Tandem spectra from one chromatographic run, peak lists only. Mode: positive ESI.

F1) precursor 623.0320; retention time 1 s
287.950:57
331.953:132
351.960:99
393.970:237
413.977:139
415.972:155
455.987:190
457.985:59
475.996:239
477.988:419
540.006:999
541.010:107
558.020:328
623.033:902

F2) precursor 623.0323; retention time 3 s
289.944:79
331.953:129
351.963:79
393.971:239
413.975:152
415.974:143
455.989:208
457.990:59
475.995:245
477.990:412
540.006:999
541.008:125
558.016:379
623.033:975

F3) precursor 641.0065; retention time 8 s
331.943:212
456.020:161
486.837:166
601.895:170
602.015:999

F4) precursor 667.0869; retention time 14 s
106.952:120
122.928:418
158.966:116
174.940:260
185.963:270
190.915:111
201.933:139
226.953:252
242.926:955
258.902:394
260.901:142
305.955:124
622.033:999
623.042:196

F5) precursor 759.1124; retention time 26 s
121.038:66
121.067:347
138.072:56
138.090:145
140.074:49
226.022:74
299.049:56
318.127:52
393.992:56
398.985:51
539.999:56
621.857:66
622.029:999
623.037:261

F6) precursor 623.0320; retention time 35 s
289.943:101
331.953:136
351.960:90
393.971:256
413.978:158
415.971:139
455.987:219
457.984:76
475.992:248
477.989:390
540.006:999
541.010:112
558.016:329
623.032:919

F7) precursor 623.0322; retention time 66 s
289.945:85
331.955:168
351.959:95
393.970:236
413.976:162
415.973:144
455.987:234
457.988:69
475.994:246
477.987:423
540.006:999
541.006:116
558.017:341
623.032:940

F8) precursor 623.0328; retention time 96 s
289.949:85
331.953:177
351.958:98
393.969:274
413.978:211
415.975:146
455.988:219
457.981:89
475.994:281
477.990:442
540.005:999
541.005:118
558.017:379
623.030:928

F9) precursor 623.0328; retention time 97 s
289.944:91
331.955:139
351.959:103
393.972:275
413.975:177
415.971:173
455.988:225
457.982:81
475.992:251
477.991:416
540.006:999
541.009:116
558.018:322
623.031:955

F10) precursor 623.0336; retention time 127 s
289.944:100
331.955:151
351.959:118
393.970:292
413.977:174
415.971:177
455.989:225
457.982:73
475.994:271
477.988:390
540.006:999
541.007:124
558.016:343
623.031:916

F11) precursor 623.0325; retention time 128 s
289.945:82
331.953:130
351.962:98
393.969:246
413.977:145
415.974:157
455.986:224
457.980:66
475.994:232
477.989:394
540.007:999
541.010:131
558.016:371
623.033:880

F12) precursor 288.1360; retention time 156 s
95.070:42
131.002:67
138.097:52
140.075:40
148.011:43
148.070:100
168.997:38
190.103:38
192.068:40
197.900:38
203.064:126
218.095:999
219.101:112
228.061:39

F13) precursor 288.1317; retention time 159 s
107.020:40
107.053:73
119.037:45
148.059:53
148.076:84
153.007:45
173.141:40
186.105:43
203.071:59
218.092:999
219.094:212
244.136:40
270.123:116
288.129:124

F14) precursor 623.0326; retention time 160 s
289.944:74
331.952:136
351.960:73
393.969:254
413.974:162
415.975:128
455.986:192
457.984:72
475.993:218
477.987:395
540.007:999
541.013:123
558.016:349
623.030:920

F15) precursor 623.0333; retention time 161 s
289.945:60
331.952:122
351.959:92
393.971:201
413.975:157
415.972:129
455.988:216
457.988:69
475.993:221
477.990:409
540.005:999
541.006:96
558.017:305
623.032:775

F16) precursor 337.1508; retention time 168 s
162.058:195
176.081:112
189.069:128
190.052:999
191.054:182
203.096:127
204.066:491
228.081:93
231.082:247
232.069:128
245.106:378
264.083:231
287.140:130
305.124:155

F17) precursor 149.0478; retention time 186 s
105.070:379
115.000:401
122.991:439
133.011:999
135.000:472

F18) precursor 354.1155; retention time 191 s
134.069:66
148.082:74
224.137:56
235.145:65
236.121:73
236.150:99
237.149:84
250.160:999
251.117:100
251.165:316
282.080:67
295.150:77
349.073:81
354.112:737

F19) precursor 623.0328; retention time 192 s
289.946:73
331.955:150
351.960:119
393.972:254
413.977:177
415.971:166
455.988:200
457.984:77
475.994:246
477.989:414
540.007:999
541.008:136
558.019:374
623.032:924

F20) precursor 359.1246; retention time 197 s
196.113:73
229.099:411
253.094:100
257.032:156
257.093:999
258.102:200
259.128:99
268.089:94
271.109:129
283.111:211
284.081:78
285.089:187
327.094:244
359.120:182

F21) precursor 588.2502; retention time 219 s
180.099:88
197.087:82
366.216:76
452.300:80
458.212:88
460.248:103
476.243:106
550.208:85
568.228:200
570.211:174
570.249:177
571.223:100
586.243:102
588.247:999

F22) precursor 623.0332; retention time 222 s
289.944:60
331.954:90
351.962:85
393.971:199
413.976:133
415.971:147
455.987:196
457.978:58
475.996:229
477.988:398
540.007:928
541.009:118
558.020:309
623.033:999

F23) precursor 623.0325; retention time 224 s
289.948:54
331.956:149
351.956:91
393.969:232
413.977:172
415.973:150
455.987:226
457.978:55
475.997:228
477.989:400
540.006:999
541.008:103
558.017:362
623.032:918

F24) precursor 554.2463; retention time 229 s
148.003:351
271.207:97
376.235:114
393.238:145
427.238:217
428.254:212
429.257:211
500.226:175
518.232:117
536.235:417
536.298:113
552.198:134
552.239:151
554.241:999

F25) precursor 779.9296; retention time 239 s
335.237:391
336.239:110
353.245:90
460.251:466
461.254:131
478.261:597
479.263:168
496.270:999
497.275:301
498.272:87
514.281:666
515.283:187
532.294:222
536.265:346

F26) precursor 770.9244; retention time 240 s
208.064:44
335.236:280
336.240:60
353.247:55
460.250:276
461.253:77
478.262:278
479.263:91
496.271:999
497.276:319
498.274:97
514.283:512
515.284:153
516.284:46

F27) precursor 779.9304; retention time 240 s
335.238:370
336.238:85
411.248:169
429.260:182
460.248:326
461.256:101
478.261:336
496.272:999
497.276:246
514.282:453
515.288:161
518.250:105
536.267:934
537.270:246

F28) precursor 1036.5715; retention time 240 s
460.251:111
478.264:113
496.272:821
497.276:250
498.279:89
514.283:999
515.285:349
516.283:115
532.289:65
536.264:589
537.264:158
538.266:55
1027.560:195
1028.564:84

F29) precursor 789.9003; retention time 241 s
335.238:360
336.241:103
460.252:302
461.259:108
478.263:275
479.257:113
496.273:999
497.276:290
514.282:352
515.284:103
534.221:108
536.267:279
537.264:91
677.243:76

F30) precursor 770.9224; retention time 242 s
208.064:59
335.237:319
336.235:84
353.246:64
460.251:302
461.255:101
478.263:345
479.265:98
496.271:999
497.273:298
498.272:101
514.282:491
515.284:128
516.293:42

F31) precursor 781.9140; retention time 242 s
335.236:413
411.251:214
429.262:200
460.254:319
461.252:129
478.264:350
479.264:148
496.272:989
497.279:254
514.282:458
515.279:135
518.257:140
536.266:999
537.266:322

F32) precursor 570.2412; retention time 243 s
126.023:141
157.100:88
208.064:101
305.099:92
335.232:170
342.174:135
395.295:87
500.285:112
517.172:85
534.220:223
552.235:335
553.234:129
558.249:95
570.243:999

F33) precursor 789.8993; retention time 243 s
335.233:329
371.256:134
429.253:149
460.251:361
461.256:155
478.264:491
479.255:116
496.273:999
497.280:179
514.284:491
532.314:121
536.266:482
537.264:179
558.253:179

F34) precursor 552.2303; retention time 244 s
148.004:311
208.062:116
211.150:122
253.192:201
317.219:131
335.232:275
429.259:416
460.252:287
478.250:133
500.247:184
518.254:275
534.211:414
535.220:147
552.229:999

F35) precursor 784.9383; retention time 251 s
208.065:178
337.248:196
413.265:96
462.266:999
463.270:298
480.279:211
498.288:186
502.254:81
516.296:323
517.302:107
520.272:180
538.279:903
539.286:300
540.279:106

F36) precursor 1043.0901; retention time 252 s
462.266:571
463.270:183
480.277:343
481.283:85
498.285:392
499.291:137
516.297:999
517.300:290
518.297:81
538.278:703
539.284:236
1031.597:364
1032.600:242
1033.605:114

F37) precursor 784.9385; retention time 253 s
208.065:192
337.249:251
413.265:81
462.265:999
463.271:310
464.258:83
480.278:204
498.288:267
502.256:84
516.298:314
517.299:84
520.271:171
538.279:940
539.282:307

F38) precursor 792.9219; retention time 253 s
208.066:205
337.251:290
338.258:97
462.265:999
463.267:276
464.265:119
480.276:199
498.286:158
500.214:172
501.217:59
516.295:174
517.300:69
518.222:88
538.279:158

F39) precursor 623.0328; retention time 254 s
289.944:68
331.953:110
351.959:68
393.970:204
413.976:149
415.970:131
455.987:200
457.982:59
475.994:204
477.990:376
540.006:999
541.010:106
558.017:294
623.032:969

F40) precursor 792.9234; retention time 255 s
208.065:227
337.252:276
338.259:67
462.266:999
463.269:304
464.266:112
480.273:199
481.282:61
498.290:155
500.213:157
516.297:245
517.298:65
518.222:82
538.277:117

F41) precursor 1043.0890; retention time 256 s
462.266:708
463.267:241
480.276:350
481.279:126
498.288:453
499.291:157
516.301:999
517.304:277
518.299:115
538.279:786
539.285:230
540.278:87
1031.596:210
1032.589:127

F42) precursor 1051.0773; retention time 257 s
462.265:980
463.272:371
480.276:434
481.279:113
498.288:527
499.291:119
516.298:999
517.299:344
518.292:94
538.280:976
539.279:269
1031.599:193
1032.599:110
1033.529:98

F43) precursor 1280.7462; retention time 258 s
462.269:199
463.274:72
480.278:167
498.291:307
499.295:80
516.301:999
517.303:271
518.300:132
1013.584:160
1014.599:98
1031.592:556
1032.603:258
1033.595:128
1034.602:70

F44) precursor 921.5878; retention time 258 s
208.065:140
335.237:211
337.252:289
352.258:132
388.284:521
389.286:161
406.293:282
462.264:999
463.269:460
480.274:342
481.284:150
498.282:187
499.296:130
516.301:207

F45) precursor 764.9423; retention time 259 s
208.066:186
319.242:40
337.251:267
338.253:74
462.267:999
463.269:275
464.267:101
480.279:353
481.277:113
498.285:240
499.286:55
516.299:181
517.305:67
520.266:132

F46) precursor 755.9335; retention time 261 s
208.065:170
337.251:248
338.257:77
355.262:98
462.264:739
463.269:213
464.272:89
480.277:999
481.282:319
482.282:87
498.285:415
499.287:117
516.301:79
520.272:92

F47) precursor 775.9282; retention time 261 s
208.065:203
337.253:329
462.265:999
463.270:387
464.269:116
480.276:403
481.278:130
498.285:213
499.288:92
516.298:225
520.269:321
521.274:148
538.279:350
539.290:112

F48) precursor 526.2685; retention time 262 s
126.026:374
148.006:261
208.065:946
319.242:129
335.234:155
337.252:791
338.243:143
355.266:159
462.269:999
463.276:200
480.281:200
500.216:234
518.224:320
519.230:173

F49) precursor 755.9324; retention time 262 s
126.026:155
208.064:123
337.253:298
355.264:96
462.267:784
463.265:266
464.265:88
480.278:999
481.284:351
482.275:99
498.289:340
499.290:97
516.299:100
520.260:131

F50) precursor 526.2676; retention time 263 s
126.027:530
148.006:273
208.066:993
211.151:223
213.165:159
227.144:190
319.241:179
337.251:699
338.261:282
462.267:999
463.277:430
480.282:284
500.210:305
518.224:523

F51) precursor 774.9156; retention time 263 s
126.027:177
148.008:109
208.065:234
337.253:392
338.255:129
462.264:999
463.272:280
480.276:692
481.279:157
498.279:249
516.301:112
520.270:430
521.273:164
538.280:350

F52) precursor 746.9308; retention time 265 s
126.006:95
126.025:293
337.256:172
338.251:72
355.269:100
462.208:76
462.270:218
463.277:79
480.277:999
481.281:306
482.283:73
498.285:340
499.301:115
664.056:88

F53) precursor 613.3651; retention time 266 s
132.079:999
133.080:117
213.160:85
337.246:150
338.267:84
462.275:96
488.342:419
489.355:142
516.201:93
530.398:102
536.231:112
554.245:122
594.292:112
613.356:645

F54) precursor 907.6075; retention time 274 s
337.252:229
338.255:64
354.278:999
355.281:261
372.288:571
373.292:158
390.299:152
391.302:35
408.309:405
409.313:101
464.281:379
465.284:106
466.283:34
482.291:51

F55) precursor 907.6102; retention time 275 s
100.079:34
337.252:213
338.258:71
354.278:999
355.282:249
372.288:609
373.296:139
390.303:90
408.310:363
409.310:87
464.282:400
465.285:118
466.285:42
482.293:46

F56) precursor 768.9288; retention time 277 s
126.023:26
201.163:40
208.069:45
215.176:25
339.265:60
464.282:999
465.284:381
466.288:75
482.290:65
486.257:29
502.232:71
504.263:29
522.289:109
523.282:29

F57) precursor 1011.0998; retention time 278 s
462.266:95
464.282:999
465.284:338
466.286:99
482.290:446
483.297:122
498.293:81
500.302:128
504.271:91
516.298:109
522.284:763
523.290:242
524.291:81
999.609:89

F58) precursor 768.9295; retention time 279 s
126.028:23
201.169:31
208.067:35
339.264:41
464.281:999
465.285:276
466.283:82
482.299:89
483.299:28
486.268:35
502.230:57
504.272:42
522.286:113
523.300:28

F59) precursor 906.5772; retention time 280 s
126.026:25
201.165:26
208.063:42
337.251:24
339.266:47
354.279:102
355.281:28
372.287:72
408.307:27
464.282:999
465.286:306
466.282:79
482.292:70
500.305:35

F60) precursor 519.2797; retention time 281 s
148.006:682
161.136:113
201.166:191
208.066:299
215.182:129
339.268:185
462.269:116
464.280:926
465.286:335
486.264:999
487.273:114
502.228:569
503.234:128
504.276:302

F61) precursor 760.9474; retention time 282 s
208.067:79
464.281:999
465.284:348
466.279:101
482.295:152
483.296:41
486.258:167
487.265:47
500.306:102
504.274:272
505.275:74
522.286:608
523.288:181
524.288:61

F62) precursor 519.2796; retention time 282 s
126.026:163
148.006:645
201.164:162
208.066:249
337.252:118
339.268:177
397.272:173
464.280:999
465.287:300
466.287:119
486.263:944
487.269:120
502.227:398
504.275:400

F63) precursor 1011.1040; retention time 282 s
462.268:139
464.282:999
465.288:294
466.287:128
482.290:480
498.290:111
500.305:765
501.306:210
504.282:106
516.295:139
522.287:982
523.289:367
524.292:136
999.606:137

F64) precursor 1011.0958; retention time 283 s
462.266:160
464.282:999
465.285:272
466.287:91
482.292:450
483.293:181
498.288:120
500.305:697
501.306:165
504.274:104
516.300:122
522.287:983
523.288:340
999.608:105

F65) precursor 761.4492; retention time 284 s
339.260:51
397.272:54
464.283:999
465.287:310
466.282:85
482.292:119
486.260:119
500.307:130
501.306:62
504.279:187
505.272:50
522.284:710
523.291:218
524.284:75

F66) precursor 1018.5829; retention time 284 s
462.264:247
464.280:999
465.285:356
466.278:122
480.278:175
482.296:416
483.299:114
498.288:187
500.302:611
501.306:201
516.299:295
517.304:126
522.284:804
523.289:220

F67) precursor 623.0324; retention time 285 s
289.946:84
331.954:119
351.960:80
393.970:226
413.977:153
415.972:143
455.986:210
457.984:64
475.995:255
477.990:373
540.007:999
541.011:133
558.017:302
623.032:915

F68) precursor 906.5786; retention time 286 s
208.064:22
339.271:57
464.281:999
465.284:294
466.284:86
482.290:148
483.295:43
500.302:83
501.304:27

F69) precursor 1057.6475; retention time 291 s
379.303:54
464.280:143
502.280:38
504.314:999
505.322:272
506.320:92
522.326:480
523.323:107
524.319:51
540.338:116
541.340:49
558.346:76
562.324:42
580.327:79

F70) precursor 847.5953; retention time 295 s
211.146:52
285.180:99
335.234:326
336.244:72
353.247:155
367.261:714
368.267:257
371.259:82
385.273:999
386.272:138
403.283:375
404.284:76
421.298:84
504.321:66

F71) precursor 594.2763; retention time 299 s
148.006:159
184.065:60
486.262:130
558.215:56
558.279:101
560.222:56
572.248:119
573.270:54
576.211:99
576.261:215
577.281:61
578.283:235
592.271:77
594.276:999

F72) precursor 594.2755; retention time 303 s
163.114:46
199.997:55
201.171:48
553.234:59
554.220:50
554.250:51
558.262:122
571.248:73
572.247:68
576.268:226
577.270:63
578.279:64
592.265:92
594.275:999

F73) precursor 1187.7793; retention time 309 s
411.168:81
411.244:559
412.271:447
413.219:82
413.262:231
414.297:999
415.293:112
429.263:675
430.263:288
432.303:119
799.513:364
800.525:208
801.504:104
802.554:322

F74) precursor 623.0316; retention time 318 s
289.943:77
331.954:120
351.958:82
393.969:250
413.976:166
415.973:118
455.986:195
457.987:78
475.991:218
477.988:362
540.005:999
541.005:105
558.016:342
623.030:908

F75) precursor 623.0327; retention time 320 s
289.943:86
331.953:109
351.961:116
353.956:70
393.973:244
413.979:151
415.974:122
455.988:212
475.993:248
477.987:405
540.007:999
541.011:132
558.017:343
623.035:927

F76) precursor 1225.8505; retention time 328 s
369.286:29
387.289:32
413.267:112
431.274:225
432.279:33
445.290:999
446.298:291
447.285:41
803.548:38
804.559:32
835.442:29
835.573:258
836.583:150
837.567:31

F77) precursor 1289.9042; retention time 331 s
445.291:999
446.294:290
447.297:44
463.302:22
867.597:164
868.599:95
869.605:26

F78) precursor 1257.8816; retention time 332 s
413.262:31
431.277:50
443.283:24
443.315:23
445.291:999
446.292:247
447.297:33
835.572:119
836.580:56
837.569:31
867.597:75
868.596:40

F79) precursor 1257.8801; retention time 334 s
413.267:47
431.278:52
443.278:147
444.279:28
445.292:999
446.295:231
447.168:43
447.301:29
463.299:38
835.576:164
836.570:91
837.572:29
867.592:41
868.612:36

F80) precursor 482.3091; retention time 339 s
104.114:237
126.028:114
133.105:98
145.100:101
171.118:72
184.036:87
184.075:999
185.135:122
199.151:83
201.163:114
211.141:83
337.252:107
429.290:90
464.299:81

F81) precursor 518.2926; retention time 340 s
125.006:77
126.024:119
159.119:80
161.133:81
171.118:57
173.134:79
184.075:999
208.065:174
210.071:68
211.148:95
213.172:57
297.215:57
337.250:87
462.267:89

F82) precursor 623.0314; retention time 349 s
289.943:84
331.953:93
351.961:94
393.972:170
413.976:141
415.974:130
455.991:163
457.983:76
475.992:217
477.986:360
540.007:999
541.006:135
558.018:312
623.032:778

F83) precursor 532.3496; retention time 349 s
104.113:51
114.070:828
115.048:41
146.986:41
184.074:181
215.144:113
323.115:65
323.200:999
324.203:285
325.205:48
419.300:196
420.309:43
529.302:51
530.340:43

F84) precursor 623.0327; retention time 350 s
331.955:126
351.955:93
353.955:66
393.968:230
413.979:124
415.975:145
455.989:215
457.985:72
475.995:230
477.988:341
540.008:999
541.014:98
558.015:362
623.031:899

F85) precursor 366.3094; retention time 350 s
95.088:115
109.105:73
114.072:139
124.998:113
161.138:72
183.115:103
184.082:123
253.263:102
308.260:83
320.338:66
334.211:79
334.284:999
335.294:148
366.304:588

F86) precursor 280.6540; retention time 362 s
125.004:164
131.002:101
149.016:170
162.950:98
167.025:66
184.074:999
185.081:66
190.962:146
198.979:67
216.980:242
228.979:311
240.100:116
246.992:69
273.004:81

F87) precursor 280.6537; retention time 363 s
104.112:376
107.090:198
131.004:178
149.018:159
167.033:128
184.075:999
190.965:202
192.959:100
198.967:115
216.983:311
228.986:100
240.100:130
246.990:141
273.001:99

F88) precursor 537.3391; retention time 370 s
124.999:20
127.039:18
133.104:16
147.997:13
183.117:14
184.076:104
199.095:15
211.148:14
323.210:14
347.154:14
441.328:20
478.328:15
520.233:13
537.339:999

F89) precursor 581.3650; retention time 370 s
115.084:61
155.010:121
184.074:256
203.050:62
211.095:51
265.247:61
295.159:52
297.067:55
313.278:81
502.256:55
538.234:72
542.289:72
579.462:65
581.364:999

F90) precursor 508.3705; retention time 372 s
104.111:330
114.070:73
125.002:122
166.073:77
184.074:999
185.083:77
189.157:70
241.145:53
323.198:59
337.204:56
422.152:60
465.246:68
492.313:64
508.376:160

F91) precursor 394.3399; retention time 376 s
95.088:93
109.078:52
109.103:102
114.069:67
184.073:127
291.290:55
336.282:115
336.308:159
337.208:60
353.191:53
362.282:152
362.318:382
363.330:57
394.339:999

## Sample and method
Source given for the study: animalia
Acquired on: maXis
Preparation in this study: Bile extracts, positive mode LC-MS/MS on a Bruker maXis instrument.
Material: bile
Method: positive mode LC-MS/MS, maXis
Data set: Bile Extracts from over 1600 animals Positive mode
